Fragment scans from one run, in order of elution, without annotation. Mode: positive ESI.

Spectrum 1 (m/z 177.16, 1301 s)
59.0501 [809]; 60.0534 [27]
95.0862 [30]; 101.0604 [23]
107.0861 [33]; 121.1016 [56]
128.9511 [68]; 135.9457 [27]
149.0237 [999]; 150.0270 [76]
159.0809 [23]

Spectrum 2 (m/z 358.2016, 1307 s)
57.0708 [33]; 87.0448 [270]
91.0549 [999]; 92.0583 [32]
115.0394 [286]; 116.0428 [22]
133.0499 [20]; 149.0236 [731]
150.0269 [53]; 213.1855 [26]
250.1888 [27]; 251.0381 [22]
295.0720 [222]; 296.0756 [99]

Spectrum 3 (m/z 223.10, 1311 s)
59.0500 [295]; 103.0759 [316]
113.9641 [43]; 141.9588 [52]
149.0235 [999]; 150.0268 [46]
177.0548 [140]

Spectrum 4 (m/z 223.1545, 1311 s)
59.0500 [275]; 103.0759 [293]
113.9641 [56]; 141.9588 [79]
149.0235 [999]; 150.0268 [62]
177.0548 [144]

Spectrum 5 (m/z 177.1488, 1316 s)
59.0500 [845]; 95.0862 [35]
101.0603 [23]; 107.0860 [34]
121.1016 [58]; 128.9511 [74]
131.0859 [25]; 135.9456 [32]
149.0236 [999]; 150.0269 [74]
159.0808 [25]

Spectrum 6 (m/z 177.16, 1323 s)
59.0500 [800]; 60.0534 [21]
95.0862 [35]; 107.0861 [30]
121.1016 [51]; 128.9511 [61]
135.9456 [25]; 149.0236 [999]
150.0269 [75]; 159.0808 [23]

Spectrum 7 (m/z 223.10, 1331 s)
59.0500 [283]; 103.0759 [274]
113.9641 [37]; 141.9588 [42]
149.0235 [999]; 150.0268 [41]
177.0548 [142]

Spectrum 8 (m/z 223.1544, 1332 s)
59.0500 [264]; 103.0759 [288]
113.9642 [38]; 141.9588 [47]
149.0236 [999]; 150.0269 [61]
177.0549 [146]

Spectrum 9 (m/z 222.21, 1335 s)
59.0500 [253]; 103.0759 [260]
149.0235 [999]; 177.0548 [147]

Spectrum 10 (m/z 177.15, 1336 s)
59.0500 [792]; 95.0861 [33]
107.0860 [28]; 121.1015 [50]
128.9510 [69]; 135.9455 [25]
149.0235 [999]; 150.0268 [70]
159.0808 [23]

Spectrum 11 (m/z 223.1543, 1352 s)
59.0500 [277]; 103.0759 [302]
113.9641 [39]; 141.9588 [54]
149.0235 [999]; 150.0268 [56]
177.0548 [140]

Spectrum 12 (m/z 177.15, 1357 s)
59.0500 [797]; 95.0861 [34]
101.0603 [21]; 107.0860 [30]
121.1015 [55]; 128.9510 [73]
135.9455 [26]; 149.0235 [999]
150.0268 [71]; 159.0807 [22]

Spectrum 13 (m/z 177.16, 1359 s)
59.0500 [771]; 60.0534 [21]
95.0861 [32]; 101.0602 [25]
107.0860 [29]; 121.1015 [52]
128.9510 [71]; 135.9456 [24]
149.0235 [999]; 150.0268 [71]
177.1640 [117]

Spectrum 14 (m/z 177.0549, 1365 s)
59.0500 [768]; 95.0861 [32]
101.0603 [24]; 106.9925 [25]
107.0860 [28]; 121.1015 [49]
128.9510 [65]; 135.9456 [26]
149.0235 [999]; 150.0268 [59]
159.0807 [27]

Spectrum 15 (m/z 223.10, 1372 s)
59.0501 [346]; 103.0760 [385]
113.9642 [42]; 141.9590 [62]
149.0237 [999]; 150.0270 [51]
177.0550 [136]

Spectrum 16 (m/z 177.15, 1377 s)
59.0500 [799]; 95.0861 [32]
101.0602 [23]; 107.0860 [25]
121.1015 [58]; 128.9510 [57]
135.9455 [25]; 149.0235 [999]
150.0267 [75]; 159.0806 [21]

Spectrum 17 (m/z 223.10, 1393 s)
59.0500 [585]; 89.0604 [22]
103.0759 [646]; 113.9641 [51]
141.9589 [70]; 149.0236 [999]
150.0269 [41]; 177.0549 [135]

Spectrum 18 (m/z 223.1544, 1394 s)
59.0500 [609]; 89.0604 [27]
103.0759 [636]; 113.9641 [61]
141.9588 [80]; 149.0235 [999]
150.0269 [68]; 177.0549 [134]

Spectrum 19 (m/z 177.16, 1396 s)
59.0500 [776]; 60.0534 [23]
95.0861 [32]; 107.0860 [33]
121.1015 [52]; 128.9510 [64]
130.0866 [28]; 131.0900 [22]
135.9455 [23]; 149.0235 [999]
150.0268 [78]; 159.0806 [25]
177.1640 [115]

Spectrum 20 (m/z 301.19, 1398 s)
58.0660 [42]; 70.0659 [73]
72.0815 [53]; 96.0811 [31]
98.0969 [228]; 120.0445 [27]
230.1177 [602]; 231.1212 [60]
232.0497 [40]; 244.1333 [476]
245.1370 [44]; 250.0598 [25]
258.1490 [999]; 259.1524 [105]
270.1483 [20]; 301.1911 [849]

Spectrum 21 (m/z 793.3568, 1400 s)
299.1184 [192]; 327.1131 [372]
354.1238 [82]; 379.1569 [398]
380.1400 [999]; 393.1609 [286]
397.1667 [442]; 439.1656 [393]
457.1765 [597]; 491.2092 [859]
492.1904 [111]; 509.2182 [482]
600.2603 [87]; 604.2571 [285]
618.2725 [499]; 619.2778 [84]
620.2538 [277]; 645.2830 [240]
646.2690 [230]; 663.2965 [151]
681.3043 [170]; 793.3564 [349]

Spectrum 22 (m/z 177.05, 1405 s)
59.0500 [749]; 95.0862 [27]
98.0606 [49]; 101.0603 [24]
106.9925 [23]; 107.0861 [25]
121.1016 [45]; 128.9511 [62]
130.0865 [262]; 131.0899 [30]
135.9456 [25]; 149.0236 [999]
150.0269 [54]; 159.0807 [27]

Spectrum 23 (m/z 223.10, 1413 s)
59.0500 [932]; 89.0603 [31]
103.0759 [999]; 113.9641 [36]
141.9588 [46]; 147.1018 [20]
149.0235 [792]; 150.0268 [29]
177.0548 [102]

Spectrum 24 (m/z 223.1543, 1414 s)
59.0500 [910]; 89.0604 [34]
103.0759 [999]; 104.0792 [29]
113.9641 [32]; 141.9588 [40]
147.1016 [22]; 149.0235 [771]
150.0269 [48]; 177.0548 [100]

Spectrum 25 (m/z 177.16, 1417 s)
59.0500 [784]; 95.0861 [32]
101.0603 [24]; 107.0860 [28]
121.1016 [54]; 128.9510 [65]
130.0865 [39]; 131.0899 [29]
135.9456 [22]; 149.0235 [999]
150.0269 [77]; 159.0807 [23]

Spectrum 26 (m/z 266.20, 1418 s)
59.0500 [57]; 98.9847 [84]
103.0759 [63]; 249.0660 [999]
250.0695 [145]

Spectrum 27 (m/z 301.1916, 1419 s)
58.0660 [42]; 70.0659 [63]
72.0816 [45]; 96.0814 [33]
98.0970 [246]; 116.0710 [20]
230.1179 [682]; 231.1214 [53]
232.0498 [38]; 244.1335 [453]
245.1367 [27]; 250.0598 [20]
258.1492 [999]; 259.1525 [73]
301.1914 [777]

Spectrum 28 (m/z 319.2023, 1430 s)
157.0497 [23]; 190.0865 [161]
232.1334 [59]; 244.1335 [53]
262.1441 [999]; 263.1476 [103]
275.1474 [35]; 319.2019 [158]

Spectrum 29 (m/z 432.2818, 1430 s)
87.0448 [24]; 89.0604 [999]
90.0638 [22]; 98.9848 [140]
133.0862 [638]; 149.0237 [42]
177.1123 [82]

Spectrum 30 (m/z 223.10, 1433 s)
59.0500 [538]; 103.0759 [615]
113.9641 [43]; 141.9588 [51]
149.0235 [999]; 150.0268 [44]
177.0548 [132]

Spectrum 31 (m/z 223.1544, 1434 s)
59.0500 [454]; 103.0759 [490]
113.9641 [47]; 141.9589 [62]
149.0236 [999]; 150.0269 [57]
177.0549 [135]

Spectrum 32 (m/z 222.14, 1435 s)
59.0500 [344]; 103.0759 [366]
149.0235 [999]; 177.0548 [149]

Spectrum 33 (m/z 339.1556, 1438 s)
60.0817 [19]; 111.1171 [5]
157.0496 [6]; 293.1497 [161]
294.1532 [15]; 339.1546 [999]

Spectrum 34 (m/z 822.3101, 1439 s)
70.0659 [223]; 227.0115 [206]
229.0270 [414]; 263.0480 [191]
265.0638 [691]; 281.0585 [119]
283.0740 [227]; 293.0587 [999]
295.0742 [281]; 309.0531 [123]
311.0694 [507]; 323.0696 [204]
339.0641 [312]; 346.0848 [456]
348.1000 [257]; 361.0963 [319]
363.1114 [122]; 364.0950 [253]
366.1105 [93]; 391.1059 [93]
423.1212 [96]; 469.1288 [325]

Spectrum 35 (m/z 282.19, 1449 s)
57.0708 [43]; 59.0500 [29]
69.0707 [26]; 95.0861 [22]
97.1018 [26]; 137.0235 [53]
146.0241 [29]; 149.0236 [107]
150.0269 [140]; 151.0275 [107]
163.0755 [20]; 164.9198 [30]
265.0610 [999]; 266.0645 [112]

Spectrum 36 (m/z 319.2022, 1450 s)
190.0865 [164]; 232.1335 [51]
244.1337 [46]; 262.1441 [999]
263.1476 [97]; 319.2018 [153]

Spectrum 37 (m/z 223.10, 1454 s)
59.0500 [96]; 103.0759 [109]
113.9641 [39]; 141.9588 [46]
149.0236 [999]; 150.0267 [39]
177.0549 [132]; 178.0853 [41]
195.0879 [45]; 207.1116 [67]

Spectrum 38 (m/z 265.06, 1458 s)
142.0864 [22]; 143.0897 [34]
146.0237 [54]; 249.0660 [999]
265.0609 [317]

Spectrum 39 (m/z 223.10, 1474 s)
59.0500 [74]; 103.0759 [70]
113.9642 [42]; 141.9589 [55]
149.0236 [999]; 150.0268 [38]
177.0549 [134]; 207.1117 [27]

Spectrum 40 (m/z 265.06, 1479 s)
146.0240 [54]; 249.0663 [999]
265.0612 [387]

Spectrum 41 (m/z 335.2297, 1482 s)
149.0237 [24]; 182.1292 [55]
183.1132 [129]; 198.1241 [300]
226.1190 [999]; 227.1228 [53]
230.1503 [60]; 258.1453 [266]

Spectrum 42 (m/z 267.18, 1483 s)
59.0494 [243]; 87.0440 [39]
89.0596 [22]; 98.9839 [311]
103.0751 [376]; 121.0644 [37]
130.0502 [48]; 147.1017 [24]
248.0822 [20]; 249.0661 [966]
250.0696 [999]; 251.0727 [59]

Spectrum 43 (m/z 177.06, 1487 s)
59.0500 [783]; 95.0861 [33]
101.0603 [22]; 107.0860 [29]
121.1015 [43]; 128.9510 [58]
130.0865 [57]; 135.9455 [24]
148.0759 [26]; 149.0235 [999]
150.0268 [54]; 159.0806 [23]

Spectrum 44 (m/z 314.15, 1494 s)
91.0549 [999]; 92.0582 [149]
149.0236 [433]; 150.0269 [80]

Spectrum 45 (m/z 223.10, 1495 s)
59.0500 [50]; 103.0759 [46]
113.9642 [44]; 141.9589 [57]
149.0236 [999]; 150.0269 [40]
177.0549 [145]

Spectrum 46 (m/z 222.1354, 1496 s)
59.0500 [48]; 103.0759 [39]
149.0236 [999]; 177.0549 [148]
222.1352 [846]

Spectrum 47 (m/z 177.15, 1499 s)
59.0500 [734]; 95.0861 [29]
101.0603 [21]; 107.0860 [28]
121.1015 [50]; 128.9510 [51]
149.0235 [999]; 150.0268 [70]
159.0806 [28]

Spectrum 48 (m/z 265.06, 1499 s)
146.0239 [52]; 249.0662 [999]
265.0611 [327]

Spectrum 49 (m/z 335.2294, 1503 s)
116.0709 [21]; 149.0235 [28]
155.1180 [21]; 182.1291 [66]
183.1131 [111]; 198.1240 [336]
226.1189 [999]; 227.1226 [68]
230.1503 [78]; 258.1452 [292]

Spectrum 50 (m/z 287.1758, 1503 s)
59.0501 [51]; 63.0005 [62]
69.0707 [277]; 98.9848 [101]
103.0759 [40]; 104.0791 [28]
111.1173 [339]; 119.0858 [29]
125.0002 [69]; 160.9768 [79]
162.9737 [39]; 177.0679 [89]
188.1076 [59]; 200.1071 [45]
212.1073 [31]; 224.9661 [51]
226.0825 [48]; 226.1226 [45]
244.1336 [999]; 245.1374 [68]
269.1654 [111]; 287.1758 [319]

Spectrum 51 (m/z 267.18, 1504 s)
59.0500 [262]; 87.0447 [29]
98.9848 [233]; 103.0759 [273]
248.0820 [24]; 249.0662 [999]
250.0697 [857]; 251.0727 [56]

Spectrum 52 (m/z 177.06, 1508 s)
59.0501 [707]; 87.0448 [24]
95.0862 [32]; 107.0861 [28]
121.1017 [50]; 128.9512 [54]
130.0866 [38]; 135.9457 [21]
149.0237 [999]; 150.0270 [54]
159.0809 [21]

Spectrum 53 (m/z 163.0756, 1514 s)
55.0552 [51]; 57.0708 [232]
59.0500 [23]; 69.0343 [27]
73.0292 [37]; 81.0706 [23]
82.0145 [44]; 83.0863 [101]
87.0447 [24]; 89.0604 [582]
91.0549 [35]; 99.0445 [30]
100.0249 [92]; 101.0967 [34]
105.0340 [999]; 106.0374 [53]
107.0708 [116]; 107.0860 [29]
117.0704 [43]; 121.0651 [27]
145.0651 [90]; 163.0756 [673]

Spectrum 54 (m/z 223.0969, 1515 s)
59.0501 [44]; 103.0760 [46]
113.9642 [47]; 141.9589 [57]
149.0236 [999]; 150.0269 [47]
177.0550 [130]

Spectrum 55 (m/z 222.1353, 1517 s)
59.0500 [42]; 103.0759 [26]
149.0235 [999]; 177.0548 [157]
222.1352 [544]

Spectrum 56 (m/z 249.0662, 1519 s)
59.0500 [37]; 79.0551 [30]
81.0705 [15]; 93.0706 [26]
95.0861 [28]; 97.0653 [31]
101.0602 [23]; 109.1017 [15]
111.0810 [28]; 115.0759 [15]
118.0782 [103]; 133.1013 [56]
137.0600 [15]; 150.0678 [247]
160.1249 [125]; 161.0963 [707]
162.0553 [55]; 176.1199 [55]
231.1746 [25]; 232.0970 [28]
249.0662 [999]

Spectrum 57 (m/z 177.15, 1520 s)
59.0500 [783]; 87.0447 [63]
95.0861 [33]; 107.0860 [31]
121.1015 [48]; 128.9510 [47]
135.9456 [22]; 149.0235 [999]
150.0269 [66]; 159.0807 [30]

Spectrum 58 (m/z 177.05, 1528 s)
59.0500 [761]; 87.0448 [78]
95.0862 [33]; 107.0861 [27]
121.1016 [47]; 128.9511 [55]
130.0866 [30]; 149.0236 [999]
150.0269 [56]; 159.0806 [23]

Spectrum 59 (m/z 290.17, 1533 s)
86.0608 [34]; 86.0970 [22]
116.0709 [25]; 155.1179 [49]
160.0758 [197]; 161.0791 [37]
169.0861 [55]; 182.1290 [45]
183.1130 [29]; 185.1289 [20]
198.1239 [510]; 199.1268 [21]
202.1228 [42]; 213.1235 [88]
214.1226 [65]; 226.1188 [283]
230.1502 [59]; 232.1334 [999]
233.1368 [319]; 258.1451 [81]
259.1808 [33]

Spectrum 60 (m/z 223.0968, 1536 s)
59.0500 [32]; 103.0759 [32]
113.9641 [31]; 141.9589 [42]
149.0236 [999]; 150.0269 [43]
177.0549 [131]

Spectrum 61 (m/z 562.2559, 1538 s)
121.0289 [48]; 154.1342 [63]
198.1241 [77]; 319.1329 [37]
347.1274 [119]; 365.1383 [999]
366.1418 [148]; 518.2659 [164]
519.2675 [31]

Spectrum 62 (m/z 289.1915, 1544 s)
160.0759 [166]; 169.0862 [35]
198.1239 [103]; 202.1229 [52]
214.1228 [49]; 226.1189 [59]
232.1335 [999]; 233.1369 [104]
259.1806 [25]; 289.1912 [240]

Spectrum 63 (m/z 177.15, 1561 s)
59.0500 [727]; 95.0862 [38]
101.0603 [22]; 107.0861 [31]
121.1016 [51]; 128.9511 [52]
149.0236 [999]; 150.0269 [69]
159.0807 [22]

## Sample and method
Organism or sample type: Aspergillus terreus
Mass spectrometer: Q Exactive
Study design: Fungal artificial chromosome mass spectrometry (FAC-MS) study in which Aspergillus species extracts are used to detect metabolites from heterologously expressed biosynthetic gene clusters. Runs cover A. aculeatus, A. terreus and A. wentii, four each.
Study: FAC-MS A terreus
